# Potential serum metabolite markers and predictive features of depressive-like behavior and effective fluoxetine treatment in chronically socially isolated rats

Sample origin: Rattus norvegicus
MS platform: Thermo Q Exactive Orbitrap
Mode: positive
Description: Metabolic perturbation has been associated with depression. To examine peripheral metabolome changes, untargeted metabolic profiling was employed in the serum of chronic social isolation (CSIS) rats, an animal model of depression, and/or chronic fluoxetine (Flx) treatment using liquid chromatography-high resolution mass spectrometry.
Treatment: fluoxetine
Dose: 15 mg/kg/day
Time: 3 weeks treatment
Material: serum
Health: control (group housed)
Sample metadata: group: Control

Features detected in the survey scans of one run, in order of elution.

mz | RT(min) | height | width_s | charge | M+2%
167.0389 | 3.23 | 3.0e5 | 32 | - | -
116.0072 | 3.23 | 2.8e5 | 23 | - | -
154.0415 | 3.23 | 2.7e5 | 32 | - | -
157.0882 | 3.23 | 2.5e5 | 19 | - | -
138.0092 | 3.23 | 2.5e5 | 32 | - | -
103.0530 | 3.23 | 1.7e5 | 32 | - | -
238.0575 | 3.29 | 1.2e6 | 10 | - | -
587.1725 | 3.29 | 7.3e5 | 13 | - | -
719.1924 | 3.29 | 5.5e5 | 19 | - | -
114.0103 | 3.29 | 4.7e5 | 26 | - | -
238.1472 | 3.29 | 4.6e5 | 29 | - | -
166.0343 | 3.29 | 3.5e5 | 32 | - | -
146.0951 | 3.29 | 2.0e5 | 23 | - | -
61.0383 | 3.34 | 1.1e6 | 22 | - | -
264.0527 | 3.34 | 7.8e5 | 22 | - | -
130.1588 | 3.39 | 4.0e5 | 29 | - | -
102.1275 | 3.39 | 1.7e5 | 29 | - | -
640.4399 | 3.45 | 8.4e5 | 13 | 1 | -
148.0753 | 3.45 | 7.2e5 | 13 | - | -
184.0600 | 3.45 | 5.0e5 | 16 | - | -
170.1171 | 3.45 | 3.8e5 | 16 | - | -
118.0859 | 3.45 | 3.7e5 | 26 | - | -
375.2086 | 3.45 | 3.5e5 | 16 | - | -
403.2405 | 3.45 | 3.0e5 | 10 | - | -
414.1297 | 3.45 | 1.8e5 | 16 | - | -
114.0659 | 3.45 | 1.3e5 | 16 | - | -
777.5199 | 3.45 | 1.2e5 | 16 | - | -
176.0913 | 3.45 | 7.6e4 | 22 | - | -
431.2354 | 3.45 | 6.7e4 | 19 | - | -
284.3304 | 3.50 | 1.0e6 | 9 | - | -
61.0381 | 3.50 | 8.1e5 | 19 | - | -
61.0347 | 3.50 | 8.1e5 | 13 | - | -
61.0430 | 3.50 | 6.1e5 | 13 | - | -
250.4583 | 3.50 | 3.9e5 | 16 | - | -
219.1736 | 3.50 | 3.8e5 | 29 | - | -
120.0653 | 3.50 | 3.5e5 | 19 | - | -
79.0501 | 3.50 | 1.7e5 | 13 | - | -
123.0852 | 3.50 | 1.7e5 | 26 | - | -
194.1173 | 3.50 | 6.5e4 | 19 | - | -
206.0727 | 3.55 | 1.5e6 | 10 | - | -
103.0630 | 3.55 | 1.2e6 | 16 | - | -
102.0697 | 3.55 | 7.0e5 | 13 | - | -
102.0690 | 3.55 | 6.2e5 | 13 | - | -
102.0615 | 3.55 | 2.3e5 | 13 | - | -
72.0806 | 3.55 | 1.2e5 | 29 | - | -
429.3711 | 3.55 | 8.8e4 | 16 | - | -
104.1067 | 3.61 | 8.9e5 | 29 | - | -
86.0962 | 3.61 | 2.6e5 | 26 | - | -
320.2935 | 3.61 | 1.5e5 | 13 | - | -
121.0281 | 3.66 | 1.4e6 | 16 | - | -
363.2087 | 3.66 | 9.6e5 | 16 | 1 | -
253.0478 | 3.66 | 9.2e5 | 19 | - | -
242.2833 | 3.66 | 7.1e5 | 13 | - | -
196.0599 | 3.66 | 6.0e5 | 13 | - | -
139.0499 | 3.66 | 4.5e5 | 16 | - | -
151.0609 | 3.66 | 4.4e5 | 13 | - | -
305.1671 | 3.66 | 4.2e5 | 16 | - | -
244.1902 | 3.66 | 2.9e5 | 16 | - | -
171.1486 | 3.66 | 1.5e5 | 22 | - | -
164.0701 | 3.66 | 1.4e5 | 13 | - | -
74.0962 | 3.71 | 5.2e5 | 35 | - | -
294.0630 | 3.71 | 4.7e5 | 16 | - | -
244.0269 | 3.71 | 4.6e5 | 13 | - | -
144.0652 | 3.71 | 4.2e5 | 26 | - | -
116.0704 | 3.71 | 3.9e5 | 88 | - | -
105.0659 | 3.71 | 2.8e5 | 16 | - | -
291.1514 | 3.71 | 2.6e5 | 10 | - | -
389.2242 | 3.71 | 2.5e5 | 22 | - | -
174.1274 | 3.71 | 1.6e5 | 167 | - | -
88.0755 | 3.71 | 1.3e5 | 26 | - | -
214.2527 | 3.77 | 9.6e5 | 13 | - | -
146.9800 | 3.77 | 8.7e5 | 263 | - | -
150.0546 | 3.77 | 6.9e5 | 29 | - | -
105.0422 | 3.77 | 2.8e5 | 81 | - | -
96.0635 | 3.77 | 1.8e5 | 29 | - | -
77.0371 | 3.82 | 4.4e5 | 13 | - | -
71.9887 | 3.82 | 2.8e5 | 20 | - | -
79.0526 | 3.82 | 2.1e5 | 13 | - | -
126.0546 | 3.82 | 1.2e5 | 26 | - | -
152.0495 | 3.88 | 1.5e6 | 16 | - | -
636.2684 | 3.88 | 1.4e6 | 16 | - | -
254.0929 | 3.88 | 4.3e5 | 10 | - | -
149.0707 | 3.88 | 3.7e5 | 29 | - | -
130.0648 | 3.88 | 3.1e5 | 23 | - | -
147.0913 | 3.93 | 1.5e6 | 16 | - | -
71.9894 | 3.93 | 8.8e5 | 13 | - | -
224.1032 | 3.93 | 7.9e5 | 10 | - | -
120.0804 | 3.93 | 7.7e5 | 16 | - | -
105.0689 | 3.93 | 6.5e5 | 16 | - | -
103.0531 | 3.93 | 6.3e5 | 13 | - | -
83.0574 | 3.93 | 6.2e5 | 20 | - | -
529.2279 | 3.93 | 6.0e5 | 10 | - | -
191.0629 | 3.93 | 5.3e5 | 13 | - | -
257.1122 | 3.93 | 5.3e5 | 13 | - | -
225.1056 | 3.93 | 4.7e5 | 13 | - | -
118.0648 | 3.93 | 4.2e5 | 29 | - | -
82.0480 | 3.93 | 3.9e5 | 131 | - | -
205.0776 | 3.93 | 3.6e5 | 13 | - | -
134.0961 | 3.93 | 2.7e5 | 10 | - | -
103.0513 | 3.93 | 2.5e5 | 16 | - | -
122.0962 | 3.93 | 1.9e5 | 48 | - | -
65.0378 | 3.93 | 1.4e5 | 23 | - | -
130.1588 | 3.99 | 1.6e6 | 19 | - | -
115.0500 | 3.99 | 9.4e5 | 10 | - | -
154.0606 | 3.99 | 5.3e5 | 13 | - | -
112.0503 | 3.99 | 4.7e5 | 13 | - | -
60.0445 | 4.04 | 6.2e5 | 29 | - | -
238.0791 | 4.09 | 1.6e6 | 10 | - | -
141.0099 | 4.09 | 9.3e5 | 13 | - | -
153.0695 | 4.09 | 8.1e5 | 13 | - | -
116.0611 | 4.09 | 7.5e5 | 13 | - | -
177.0462 | 4.09 | 4.6e5 | 19 | - | -
138.9943 | 4.09 | 3.9e5 | 13 | - | -
130.0774 | 4.09 | 3.5e5 | 13 | - | -
179.0580 | 4.09 | 2.0e5 | 16 | - | -
149.0145 | 4.09 | 2.0e5 | 19 | - | -
144.0564 | 4.09 | 1.6e5 | 13 | - | -
60.0230 | 4.15 | 1.5e6 | 13 | - | -
129.0696 | 4.15 | 1.5e6 | 13 | - | -
240.0793 | 4.15 | 1.3e6 | 16 | - | -
115.0533 | 4.15 | 1.3e6 | 26 | - | -
140.0259 | 4.15 | 1.3e6 | 13 | - | -
154.0773 | 4.15 | 1.0e6 | 13 | - | -
168.0805 | 4.15 | 9.3e5 | 13 | - | -
143.0852 | 4.15 | 7.1e5 | 13 | - | -
670.2451 | 4.15 | 6.5e5 | 19 | - | -
248.0833 | 4.15 | 4.7e5 | 13 | - | -
144.0931 | 4.15 | 4.6e5 | 13 | - | -
240.1193 | 4.15 | 4.1e5 | 13 | - | -
142.0230 | 4.15 | 4.1e5 | 10 | - | -
143.0069 | 4.15 | 3.6e5 | 13 | - | -
137.0141 | 4.15 | 2.5e5 | 13 | - | -
110.0198 | 4.15 | 2.4e5 | 13 | - | -
102.0452 | 4.15 | 1.8e5 | 13 | - | -
153.0657 | 4.15 | 1.6e5 | 13 | - | -
91.0531 | 4.15 | 1.4e5 | 26 | - | -
67.0540 | 4.15 | 1.3e5 | 13 | - | -
66.0339 | 4.15 | 1.3e5 | 13 | - | -
242.1114 | 4.20 | 4.9e5 | 10 | - | -
118.1225 | 4.20 | 1.3e5 | 16 | - | -
240.1143 | 4.25 | 8.4e5 | 16 | - | -
85.0669 | 4.25 | 5.8e4 | 43 | - | -
517.3295 | 4.31 | 1.4e6 | 26 | 1 | -
74.0963 | 4.31 | 5.1e5 | 10 | - | -
230.1748 | 4.31 | 2.8e5 | 13 | - | -
647.3380 | 4.31 | 1.7e5 | 13 | - | -
174.0760 | 4.31 | 9.1e4 | 13 | - | -
103.9550 | 4.31 | 6.6e4 | 202 | - | -
227.0834 | 4.31 | 3.6e4 | 95 | - | -
414.1301 | 4.31 | 3.5e4 | 119 | - | -
63.0440 | 4.31 | 2.8e4 | 66 | - | -
83.0438 | 4.31 | 2.4e4 | 49 | - | -
362.3254 | 4.36 | 1.5e6 | 16 | 1 | 3
500.3029 | 4.36 | 8.8e5 | 20 | 1 | -
464.2817 | 4.36 | 7.1e5 | 20 | 1 | -
86.0598 | 4.36 | 2.4e5 | 68 | - | -
61.0408 | 4.36 | 1.7e5 | 10 | - | -
531.3090 | 4.36 | 1.6e5 | 17 | - | -
522.2850 | 4.36 | 1.5e5 | 16 | 1 | -
146.0598 | 4.36 | 1.3e5 | 20 | - | -
162.0547 | 4.36 | 1.2e5 | 23 | - | -
258.2779 | 4.36 | 1.1e5 | 17 | - | -
242.0114 | 4.36 | 9.7e4 | 17 | - | -
161.1071 | 4.36 | 7.3e4 | 23 | - | -
131.0157 | 4.36 | 7.3e4 | 13 | - | -
235.0892 | 4.36 | 7.1e4 | 23 | - | -
227.1021 | 4.36 | 5.5e4 | 17 | - | -
63.2740 | 4.36 | 5.4e4 | 17 | - | -
256.2625 | 4.36 | 4.5e4 | 13 | - | -
120.0654 | 4.36 | 4.1e4 | 46 | - | -
180.0474 | 4.36 | 3.8e4 | 20 | - | -
214.2161 | 4.36 | 3.6e4 | 13 | - | -
204.0865 | 4.36 | 3.4e4 | 17 | - | -
175.1225 | 4.36 | 3.2e4 | 23 | - | -
71.0603 | 4.36 | 3.0e4 | 128 | - | -
423.2300 | 4.42 | 4.1e5 | 16 | 1 | -
137.0456 | 4.42 | 2.2e5 | 13 | - | -
236.0217 | 4.42 | 1.6e5 | 13 | - | -
229.1180 | 4.42 | 1.6e5 | 20 | - | -
251.0767 | 4.42 | 1.4e5 | 13 | - | -
178.1335 | 4.42 | 1.4e5 | 13 | - | -
217.0561 | 4.42 | 1.1e5 | 16 | - | -
174.0506 | 4.42 | 9.4e4 | 13 | - | -
253.0478 | 4.42 | 8.8e4 | 13 | - | -
305.0861 | 4.42 | 8.4e4 | 23 | - | -
83.0525 | 4.42 | 7.6e4 | 33 | - | -
68.5672 | 4.42 | 7.0e4 | 13 | - | -
173.1070 | 4.42 | 3.4e4 | 16 | - | -
480.2765 | 4.42 | 3.1e4 | 29 | - | -
516.3171 | 4.42 | 2.8e4 | 23 | - | -
96.0573 | 4.42 | 2.5e4 | 43 | - | -
74.0964 | 4.47 | 3.8e5 | 13 | - | -
233.1126 | 4.47 | 1.7e5 | 23 | - | -
304.1284 | 4.47 | 1.1e5 | 16 | - | -
265.1286 | 4.47 | 1.0e5 | 23 | - | -
180.1379 | 4.47 | 7.3e4 | 62 | - | -
247.0380 | 4.47 | 3.5e4 | 13 | - | -
168.0652 | 4.53 | 1.0e6 | 33 | 1 | -
150.0547 | 4.53 | 9.7e5 | 85 | 1 | -
104.1068 | 4.53 | 7.6e5 | 36 | - | -
449.2457 | 4.53 | 6.6e5 | 16 | 1 | -
400.1148 | 4.53 | 4.6e5 | 26 | 1 | 28
334.2943 | 4.53 | 2.9e5 | 16 | 1 | -
196.1692 | 4.53 | 2.8e5 | 13 | - | -
423.1938 | 4.53 | 2.0e5 | 16 | 1 | -
279.1154 | 4.53 | 1.8e5 | 16 | - | -
184.0601 | 4.53 | 1.3e5 | 23 | - | -
134.0536 | 4.53 | 9.6e4 | 20 | - | -
202.1433 | 4.53 | 7.7e4 | 23 | - | -
267.1334 | 4.53 | 7.0e4 | 26 | - | -
221.1216 | 4.53 | 6.2e4 | 29 | - | -
122.0598 | 4.53 | 6.2e4 | 26 | - | -
247.1279 | 4.53 | 6.0e4 | 20 | - | -
354.1749 | 4.53 | 5.4e4 | 16 | - | -
82.0525 | 4.53 | 5.2e4 | 20 | - | -
278.2106 | 4.53 | 5.1e4 | 13 | - | -
862.6205 | 4.53 | 5.0e4 | 20 | - | -
373.2474 | 4.53 | 3.6e4 | 13 | - | -
462.2656 | 4.53 | 3.6e4 | 26 | - | -
309.1549 | 4.53 | 3.1e4 | 13 | - | -
169.0756 | 4.53 | 2.5e4 | 33 | - | -
143.1065 | 4.53 | 2.2e4 | 13 | - | -
60.0809 | 4.53 | 2.1e4 | 72 | - | -
138.1275 | 4.58 | 6.9e5 | 16 | 1 | -
329.1092 | 4.58 | 6.0e5 | 16 | 1 | -
317.1850 | 4.58 | 2.5e5 | 16 | 1 | -
132.0442 | 4.58 | 2.0e5 | 23 | - | -
239.1199 | 4.58 | 1.2e5 | 16 | - | -
515.3136 | 4.58 | 7.4e4 | 26 | - | -
133.0520 | 4.58 | 7.2e4 | 26 | - | -
600.3733 | 4.58 | 5.4e4 | 13 | - | -
188.0702 | 4.58 | 5.2e4 | 20 | - | -
434.3828 | 4.58 | 5.1e4 | 13 | - | -
285.1434 | 4.58 | 4.8e4 | 26 | - | -
378.0776 | 4.58 | 4.6e4 | 23 | - | -
328.3202 | 4.58 | 4.2e4 | 13 | - | -
200.0916 | 4.58 | 4.1e4 | 26 | - | -
253.0245 | 4.58 | 3.5e4 | 26 | - | -
364.1775 | 4.58 | 3.3e4 | 26 | - | -
278.0322 | 4.58 | 3.2e4 | 16 | - | -
227.1384 | 4.58 | 3.1e4 | 29 | - | -
186.0757 | 4.58 | 2.9e4 | 33 | - | -
396.1854 | 4.58 | 2.5e4 | 16 | - | -
121.1010 | 4.58 | 2.5e4 | 20 | - | -
180.0217 | 4.58 | 2.0e4 | 39 | - | -
175.0863 | 4.64 | 9.0e5 | 23 | 1 | -
248.0693 | 4.64 | 7.2e5 | 23 | 1 | 6
151.0863 | 4.64 | 6.0e5 | 23 | 1 | -
312.1294 | 4.64 | 4.4e5 | 13 | 1 | -
708.1405 | 4.64 | 4.1e5 | 20 | 1 | 15
478.1049 | 4.64 | 3.3e5 | 20 | 1 | -
151.1227 | 4.64 | 3.0e5 | 23 | 1 | -
268.1032 | 4.64 | 2.6e5 | 13 | - | -
180.0877 | 4.64 | 2.2e5 | 13 | - | -
369.3828 | 4.64 | 2.2e5 | 13 | - | -
231.0428 | 4.64 | 2.1e5 | 23 | - | -
150.1275 | 4.64 | 2.0e5 | 13 | - | -
461.0779 | 4.64 | 1.2e5 | 23 | - | -
218.1380 | 4.64 | 8.0e4 | 10 | - | -
136.0665 | 4.64 | 7.9e4 | 20 | - | -
249.1015 | 4.64 | 7.9e4 | 13 | - | -
135.0570 | 4.64 | 7.6e4 | 16 | - | -
498.2869 | 4.64 | 7.0e4 | 29 | 1 | -
281.0945 | 4.64 | 4.9e4 | 29 | - | -
221.1280 | 4.64 | 4.2e4 | 36 | - | -
230.2112 | 4.64 | 4.2e4 | 16 | - | -
156.0414 | 4.64 | 4.1e4 | 33 | - | -
119.0895 | 4.64 | 2.2e4 | 66 | - | -
92.0367 | 4.64 | 2.1e4 | 20 | - | -
116.0492 | 4.64 | 1.9e4 | 16 | - | -
88.0405 | 4.64 | 1.9e4 | 23 | - | -
136.0390 | 4.69 | 3.4e5 | 20 | - | -
118.0649 | 4.69 | 2.7e5 | 26 | 1 | -
106.0650 | 4.69 | 1.8e5 | 23 | - | -
406.3516 | 4.69 | 1.7e5 | 20 | - | -
134.0547 | 4.69 | 1.5e5 | 20 | - | -
134.0557 | 4.69 | 1.4e5 | 16 | - | -
157.0758 | 4.69 | 6.6e4 | 20 | - | -
134.0667 | 4.69 | 4.7e4 | 20 | - | -
115.1228 | 4.69 | 3.9e4 | 13 | - | -
364.0952 | 4.69 | 3.2e4 | 13 | - | -
117.0571 | 4.69 | 2.4e4 | 29 | - | -
136.0391 | 4.75 | 5.0e5 | 20 | - | -
154.0496 | 4.75 | 2.8e5 | 23 | - | -
215.9956 | 4.75 | 6.4e4 | 23 | - | -
331.2121 | 4.75 | 3.5e4 | 20 | - | -
93.0446 | 4.75 | 3.2e4 | 43 | - | -
183.1571 | 4.75 | 3.2e4 | 20 | - | -
330.1646 | 4.75 | 2.7e4 | 16 | - | -
134.0711 | 4.75 | 2.3e4 | 46 | - | -
135.0632 | 4.80 | 1.6e6 | 16 | 1 | -
262.2370 | 4.80 | 1.2e6 | 16 | 1 | -
104.1068 | 4.80 | 6.9e5 | 16 | - | -
121.0394 | 4.80 | 4.0e5 | 16 | 1 | -
297.1008 | 4.80 | 2.0e5 | 29 | 1 | -
306.2630 | 4.80 | 1.8e5 | 20 | 1 | -
234.0061 | 4.80 | 1.7e5 | 20 | - | -
251.0324 | 4.80 | 7.1e4 | 20 | - | -
280.0841 | 4.80 | 3.7e4 | 23 | - | -
209.0723 | 4.85 | 4.4e5 | 16 | 1 | -
83.0578 | 4.85 | 3.8e5 | 52 | - | -
191.0811 | 4.85 | 3.1e5 | 13 | - | -
125.1071 | 4.85 | 2.9e5 | 16 | - | -
137.0456 | 4.85 | 2.7e5 | 13 | - | -
184.0966 | 4.85 | 1.7e5 | 20 | - | -
308.1167 | 4.85 | 1.4e5 | 16 | - | -
245.0912 | 4.85 | 9.3e4 | 33 | - | -
140.0471 | 4.85 | 6.0e4 | 13 | - | -
199.1439 | 4.85 | 5.5e4 | 16 | - | -
147.0914 | 4.85 | 4.4e4 | 29 | - | -
372.3463 | 4.85 | 3.5e4 | 23 | - | -
367.3394 | 4.85 | 2.8e4 | 20 | - | -
159.1238 | 4.85 | 2.7e4 | 16 | - | -
116.0704 | 4.91 | 4.3e5 | 26 | - | -
280.1535 | 4.91 | 1.2e5 | 13 | - | -
521.0843 | 4.91 | 5.2e4 | 13 | - | -
279.0968 | 4.91 | 5.1e4 | 16 | - | -
345.1218 | 4.91 | 3.6e4 | 13 | - | -
172.1329 | 4.91 | 2.4e4 | 13 | - | -
183.0915 | 4.91 | 1.8e4 | 20 | - | -
144.1381 | 4.96 | 1.1e6 | 16 | 1 | -
225.1229 | 4.96 | 3.0e5 | 20 | 1 | -
334.2942 | 4.96 | 2.3e5 | 16 | - | -
149.1071 | 4.96 | 1.4e5 | 26 | - | -
199.0210 | 4.96 | 1.2e5 | 26 | - | -
243.1333 | 4.96 | 1.1e5 | 20 | - | -
301.1385 | 4.96 | 8.3e4 | 23 | - | -
585.2697 | 4.96 | 7.9e4 | 16 | 1 | -
421.0569 | 4.96 | 6.3e4 | 20 | - | -
137.0587 | 4.96 | 5.8e4 | 13 | - | -
274.0220 | 4.96 | 5.2e4 | 23 | - | -
426.0126 | 4.96 | 2.3e4 | 20 | - | -
288.2525 | 4.96 | 2.0e4 | 43 | - | -
694.0713 | 4.96 | 1.9e4 | 16 | - | -
219.1739 | 5.02 | 8.2e5 | 20 | 1 | -
564.0636 | 5.02 | 1.4e5 | 20 | - | -
250.0374 | 5.02 | 1.0e5 | 23 | - | -
265.1096 | 5.02 | 8.4e4 | 16 | - | -
340.2507 | 5.02 | 7.8e4 | 20 | - | -
113.0231 | 5.02 | 4.9e4 | 23 | - | -
111.0074 | 5.02 | 4.5e4 | 20 | - | -
128.1432 | 5.02 | 2.7e4 | 33 | - | -
204.1380 | 5.07 | 1.4e6 | 16 | 1 | -
177.0391 | 5.07 | 9.1e5 | 23 | 1 | -
194.0656 | 5.07 | 7.9e5 | 23 | 1 | -
134.0962 | 5.07 | 5.8e5 | 16 | - | -
173.0958 | 5.07 | 3.1e5 | 16 | - | -
291.0485 | 5.07 | 2.4e5 | 23 | - | -
129.0180 | 5.07 | 2.2e5 | 23 | - | -
569.1398 | 5.07 | 2.2e5 | 13 | 1 | -
145.1009 | 5.07 | 7.3e4 | 16 | - | -
314.3043 | 5.07 | 5.3e4 | 13 | - | -
238.1151 | 5.07 | 4.2e4 | 73 | - | -
484.2043 | 5.13 | 5.5e5 | 13 | 1 | -
542.2461 | 5.13 | 3.1e5 | 13 | 1 | -
325.0844 | 5.13 | 2.5e5 | 23 | 1 | -
345.2528 | 5.13 | 1.4e5 | 16 | 1 | -
156.1380 | 5.13 | 1.2e5 | 20 | - | -
150.0911 | 5.13 | 9.2e4 | 20 | - | -
141.0180 | 5.13 | 8.5e4 | 26 | - | -
620.2021 | 5.13 | 7.9e4 | 13 | - | -
95.0126 | 5.13 | 7.1e4 | 20 | - | -
574.0952 | 5.13 | 6.6e4 | 13 | - | -
347.0661 | 5.13 | 5.6e4 | 20 | - | -
324.0739 | 5.13 | 4.1e4 | 26 | - | -
83.0467 | 5.13 | 2.9e4 | 102 | - | -
189.0795 | 5.13 | 2.8e4 | 56 | - | -
171.1206 | 5.13 | 2.0e4 | 43 | - | -
236.1279 | 5.13 | 1.9e4 | 20 | - | -
214.1797 | 5.18 | 2.1e5 | 16 | - | -
202.1433 | 5.18 | 8.8e4 | 23 | - | -
537.1331 | 5.18 | 8.7e4 | 16 | - | -
186.1486 | 5.18 | 6.7e4 | 13 | - | -
350.2890 | 5.18 | 3.5e4 | 16 | - | -
572.3408 | 5.18 | 2.5e4 | 23 | - | -
458.2008 | 5.18 | 2.4e4 | 16 | - | -
135.0550 | 5.18 | 2.1e4 | 13 | - | -
450.3775 | 5.18 | 2.0e4 | 23 | - | -
247.1282 | 5.24 | 1.2e6 | 23 | 1 | -
171.0761 | 5.24 | 4.8e5 | 20 | 1 | -
116.0704 | 5.24 | 4.2e5 | 50 | - | -
172.0601 | 5.24 | 3.3e5 | 23 | - | -
129.0656 | 5.24 | 3.0e5 | 20 | 1 | -
84.0442 | 5.24 | 2.4e5 | 43 | - | -
187.1074 | 5.24 | 2.3e5 | 23 | 1 | -
286.2733 | 5.24 | 2.0e5 | 16 | - | -
267.0969 | 5.24 | 1.9e5 | 20 | - | -
120.0442 | 5.24 | 1.8e5 | 20 | - | -
150.0382 | 5.24 | 1.4e5 | 89 | - | -
294.1692 | 5.24 | 1.3e5 | 16 | - | -
220.0998 | 5.24 | 9.1e4 | 20 | - | -
269.1490 | 5.24 | 7.1e4 | 23 | - | -
235.0894 | 5.24 | 6.7e4 | 20 | - | -
170.0808 | 5.24 | 5.9e4 | 36 | - | -
115.0500 | 5.24 | 5.2e4 | 16 | - | -
148.1118 | 5.24 | 5.2e4 | 20 | - | -
124.0755 | 5.24 | 5.1e4 | 56 | - | -
190.1070 | 5.24 | 5.1e4 | 13 | - | -
211.1075 | 5.24 | 4.9e4 | 23 | - | -
147.0762 | 5.24 | 4.7e4 | 23 | - | -
